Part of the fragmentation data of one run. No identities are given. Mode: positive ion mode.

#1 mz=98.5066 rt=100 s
#Product m/z | I(rel)
86.921 | 146
87.001 | 296
88.018 | 125
95.007 | 117
96.004 | 999

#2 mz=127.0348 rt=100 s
#Product m/z | I(rel)
84.040 | 76
84.956 | 541
109.023 | 511
120.973 | 103
121.031 | 133
121.983 | 72
127.032 | 999

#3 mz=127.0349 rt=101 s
#Product m/z | I(rel)
81.025 | 128
84.953 | 155
102.940 | 115
102.960 | 119
109.022 | 190
120.980 | 150
127.035 | 999

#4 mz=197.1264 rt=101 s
#Product m/z | I(rel)
98.053 | 29
100.068 | 47
113.067 | 28
124.081 | 25
124.106 | 82
127.090 | 36
141.134 | 23
141.149 | 37
145.043 | 90
151.086 | 23
154.071 | 123
155.070 | 26
156.001 | 21
169.127 | 79
179.080 | 22
180.964 | 22
186.930 | 29
197.127 | 999

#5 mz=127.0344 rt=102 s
#Product m/z | I(rel)
84.955 | 199
85.959 | 89
102.966 | 49
103.942 | 54
108.035 | 64
109.022 | 296
110.952 | 64
127.035 | 999

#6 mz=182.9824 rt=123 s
#Product m/z | I(rel)
90.941 | 264
100.938 | 101
110.030 | 98
113.959 | 202
124.939 | 101
127.119 | 116
128.957 | 89
130.966 | 80
131.969 | 165
131.992 | 126
141.955 | 720
155.116 | 233
159.965 | 999
160.017 | 98
160.968 | 181
166.102 | 104
166.140 | 89
169.058 | 86

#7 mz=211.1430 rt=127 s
#Product m/z | I(rel)
86.090 | 157
98.054 | 18
98.967 | 21
110.058 | 23
114.084 | 44
139.125 | 28
149.018 | 27
154.068 | 20
167.023 | 19
169.048 | 20
169.092 | 19
170.957 | 22
177.128 | 18
183.131 | 30
189.003 | 24
197.129 | 17
201.960 | 18
211.141 | 999

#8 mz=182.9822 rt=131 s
#Product m/z | I(rel)
89.932 | 201
90.937 | 128
108.951 | 269
113.956 | 260
125.958 | 283
131.974 | 356
133.979 | 178
141.955 | 456
146.012 | 146
148.970 | 137
155.111 | 214
159.964 | 999
160.969 | 164
164.089 | 141
164.983 | 178
168.899 | 155
177.978 | 370
181.144 | 146

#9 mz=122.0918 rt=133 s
#Product m/z | I(rel)
80.975 | 76
105.064 | 999
110.006 | 85
122.091 | 266

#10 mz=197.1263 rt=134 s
#Product m/z | I(rel)
98.062 | 58
98.967 | 26
100.070 | 19
110.027 | 20
125.056 | 23
125.111 | 22
128.067 | 29
141.136 | 99
150.956 | 27
154.071 | 107
166.046 | 33
169.130 | 126
170.141 | 18
174.970 | 25
193.003 | 22
197.127 | 999

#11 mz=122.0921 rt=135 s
#Product m/z | I(rel)
79.050 | 168
90.942 | 92
105.064 | 999
119.014 | 76
122.092 | 342

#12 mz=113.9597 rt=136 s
#Product m/z | I(rel)
87.039 | 184
90.941 | 999
108.953 | 567
113.958 | 402

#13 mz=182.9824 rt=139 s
#Product m/z | I(rel)
86.095 | 112
88.929 | 87
90.941 | 166
91.049 | 112
113.956 | 150
123.083 | 87
130.966 | 101
131.970 | 169
134.024 | 87
137.049 | 98
139.050 | 95
141.954 | 498
148.970 | 139
159.944 | 87
159.966 | 999
160.967 | 106
169.058 | 103
177.990 | 158

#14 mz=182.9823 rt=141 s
#Product m/z | I(rel)
97.962 | 110
106.937 | 84
108.953 | 139
113.959 | 259
119.080 | 64
129.989 | 86
130.963 | 75
131.969 | 124
138.043 | 77
141.956 | 203
142.936 | 84
143.014 | 80
159.967 | 999
162.040 | 77
164.932 | 66
167.065 | 69
169.053 | 150
177.976 | 130

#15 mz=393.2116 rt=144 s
#Product m/z | I(rel)
112.106 | 73
145.023 | 64
173.022 | 58
186.876 | 70
187.013 | 64
227.005 | 58
229.154 | 76
241.045 | 79
256.943 | 79
262.964 | 70
289.104 | 88
290.962 | 67
295.148 | 128
327.180 | 64
347.193 | 91
348.031 | 85
374.119 | 76
393.212 | 999

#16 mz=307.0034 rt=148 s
#Product m/z | I(rel)
86.089 | 135
97.020 | 102
109.103 | 123
154.014 | 97
161.010 | 123
167.942 | 93
203.981 | 89
211.115 | 182
221.020 | 140
245.139 | 93
246.012 | 165
246.749 | 123
261.095 | 123
267.102 | 93
277.096 | 89
285.081 | 97
305.152 | 127
307.002 | 999

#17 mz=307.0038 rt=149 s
#Product m/z | I(rel)
92.043 | 135
156.011 | 119
156.995 | 233
186.961 | 139
202.044 | 90
207.033 | 123
209.069 | 115
211.145 | 86
216.044 | 127
218.018 | 147
221.012 | 111
235.084 | 143
246.910 | 131
263.992 | 151
282.010 | 94
286.058 | 119
305.168 | 123
307.005 | 999

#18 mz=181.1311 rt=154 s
#Product m/z | I(rel)
99.044 | 108
109.071 | 84
130.027 | 98
133.960 | 118
138.067 | 175
139.057 | 71
146.977 | 64
148.973 | 84
149.023 | 84
153.138 | 533
155.961 | 98
159.965 | 283
164.068 | 91
166.071 | 88
170.010 | 101
170.051 | 118
175.022 | 108
181.132 | 999

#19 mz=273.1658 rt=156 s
#Product m/z | I(rel)
121.073 | 79
130.061 | 107
138.116 | 79
139.030 | 99
185.045 | 118
194.979 | 79
203.018 | 107
211.141 | 51
230.054 | 103
233.125 | 47
237.014 | 107
239.828 | 51
251.141 | 51
260.996 | 75
261.034 | 63
273.162 | 999

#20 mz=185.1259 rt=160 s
#Product m/z | I(rel)
75.022 | 103
84.952 | 167
86.093 | 310
89.034 | 111
107.050 | 100
119.022 | 115
121.948 | 199
141.024 | 159
142.038 | 143
143.994 | 127
145.104 | 96
148.964 | 107
163.002 | 127
163.113 | 100
163.183 | 115
170.071 | 115
178.982 | 123
185.128 | 999

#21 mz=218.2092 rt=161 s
#Product m/z | I(rel)
88.064 | 43
97.986 | 73
98.978 | 50
108.071 | 73
131.925 | 41
136.025 | 68
167.013 | 32
182.126 | 48
184.038 | 73
188.919 | 68
195.961 | 39
198.997 | 82
200.200 | 57
207.081 | 82
215.017 | 55
218.209 | 999

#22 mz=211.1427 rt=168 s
#Product m/z | I(rel)
84.954 | 37
86.089 | 192
98.056 | 107
114.085 | 36
125.064 | 24
138.125 | 129
143.071 | 25
149.059 | 53
153.068 | 61
154.068 | 54
167.058 | 42
173.002 | 34
183.146 | 167
185.151 | 41
187.999 | 27
191.083 | 30
207.985 | 36
211.141 | 999

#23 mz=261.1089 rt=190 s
#Product m/z | I(rel)
91.044 | 132
136.079 | 100
139.027 | 169
172.948 | 114
176.970 | 82
237.101 | 146
241.090 | 78
245.121 | 78
250.938 | 100
254.925 | 132
261.110 | 999

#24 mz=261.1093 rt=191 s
#Product m/z | I(rel)
86.969 | 72
131.003 | 49
146.009 | 57
150.970 | 60
155.080 | 54
170.998 | 54
182.099 | 52
183.040 | 60
213.971 | 77
227.875 | 83
230.987 | 54
241.112 | 94
259.149 | 54
261.110 | 999

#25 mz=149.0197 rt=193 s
#Product m/z | I(rel)
105.041 | 26
118.942 | 39
121.025 | 209
130.007 | 67
149.019 | 999

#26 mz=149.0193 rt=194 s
#Product m/z | I(rel)
99.037 | 115
108.063 | 59
108.983 | 79
112.018 | 105
121.035 | 231
122.023 | 105
123.904 | 43
134.941 | 82
141.029 | 46
149.019 | 999

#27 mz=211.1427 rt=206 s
#Product m/z | I(rel)
81.025 | 33
84.956 | 20
86.053 | 26
86.090 | 139
98.050 | 122
114.086 | 48
130.999 | 16
138.120 | 83
139.128 | 20
153.074 | 30
154.076 | 33
166.110 | 22
183.144 | 38
184.147 | 29
201.015 | 29
209.126 | 20
211.142 | 999

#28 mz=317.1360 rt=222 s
#Product m/z | I(rel)
105.024 | 79
149.056 | 108
149.112 | 85
161.062 | 64
176.009 | 56
186.043 | 56
187.979 | 97
210.939 | 50
235.081 | 59
259.095 | 97
259.172 | 56
266.865 | 59
271.939 | 85
277.030 | 100
291.360 | 47
317.137 | 999

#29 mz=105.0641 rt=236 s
#Product m/z | I(rel)
99.021 | 110
105.064 | 999

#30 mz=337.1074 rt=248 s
#Product m/z | I(rel)
83.082 | 47
125.982 | 59
139.117 | 45
149.020 | 53
156.973 | 66
169.979 | 51
170.986 | 68
208.979 | 68
210.221 | 49
256.083 | 45
288.880 | 45
291.016 | 43
294.052 | 47
303.150 | 60
304.129 | 57
323.666 | 49
331.102 | 103
337.107 | 999

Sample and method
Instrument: maXis
Sample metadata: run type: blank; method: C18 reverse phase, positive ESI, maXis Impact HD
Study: HMP cultures full set
